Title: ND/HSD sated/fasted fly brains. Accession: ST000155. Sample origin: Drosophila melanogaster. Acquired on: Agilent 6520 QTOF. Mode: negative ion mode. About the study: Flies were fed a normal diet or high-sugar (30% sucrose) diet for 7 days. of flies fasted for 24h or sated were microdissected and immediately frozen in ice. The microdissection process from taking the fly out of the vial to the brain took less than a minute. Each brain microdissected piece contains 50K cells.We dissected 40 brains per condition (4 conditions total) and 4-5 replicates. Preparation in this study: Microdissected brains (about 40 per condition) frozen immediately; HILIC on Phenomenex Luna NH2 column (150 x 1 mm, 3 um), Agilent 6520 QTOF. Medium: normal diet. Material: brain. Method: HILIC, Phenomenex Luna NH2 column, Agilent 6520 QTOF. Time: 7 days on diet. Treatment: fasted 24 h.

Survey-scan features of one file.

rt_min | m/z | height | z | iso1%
2.79 | 285.046 | 8.3e2 | - | -
2.79 | 784.499 | 7.3e2 | - | -
2.81 | 810.542 | 9.3e2 | 1 | 58
2.81 | 156.946 | 9.1e2 | - | -
2.83 | 826.517 | 1.2e3 | 1 | 49
2.83 | 466.330 | 6.9e2 | - | -
2.83 | 810.531 | 6.9e2 | 1 | 78
2.84 | 283.264 | 2.1e3 | 1 | 30
2.84 | 824.515 | 8.9e2 | 1 | 64
2.86 | 752.541 | 1.0e3 | - | -
2.86 | 804.487 | 8.8e2 | - | -
2.86 | 840.498 | 6.7e2 | - | -
2.88 | 674.508 | 1.6e3 | 1 | 44
2.88 | 253.217 | 8.4e2 | - | -
2.88 | 842.495 | 6.8e2 | - | -
2.89 | 676.519 | 1.5e3 | 1 | 54
2.89 | 797.509 | 1.1e3 | - | -
2.89 | 822.497 | 8.3e2 | 1 | 57
2.89 | 696.491 | 7.4e2 | - | -
2.91 | 662.477 | 1.7e3 | 1 | 36
2.91 | 798.502 | 1.5e3 | - | -
2.91 | 684.461 | 1.0e3 | - | -
2.93 | 660.465 | 1.9e3 | - | -
2.93 | 800.494 | 1.2e3 | - | -
2.93 | 796.480 | 6.8e2 | - | -
2.94 | 176.049 | 1.1e3 | - | -
2.96 | 199.169 | 9.7e2 | - | -
2.96 | 696.312 | 7.8e2 | - | -
2.98 | 1034.995 | 8.8e2 | - | -
2.98 | 186.971 | 7.3e2 | - | -
2.99 | 205.159 | 1.2e3 | - | -
2.99 | 282.276 | 9.1e2 | - | -
2.99 | 300.271 | 6.8e2 | - | -
3.01 | 695.313 | 2.4e3 | - | -
3.01 | 192.066 | 1.2e3 | - | -
3.01 | 150.935 | 1.1e3 | - | -
3.01 | 192.902 | 1.1e3 | - | -
3.01 | 285.046 | 1.0e3 | - | -
3.01 | 193.059 | 9.2e2 | - | -
3.01 | 227.202 | 8.6e2 | - | -
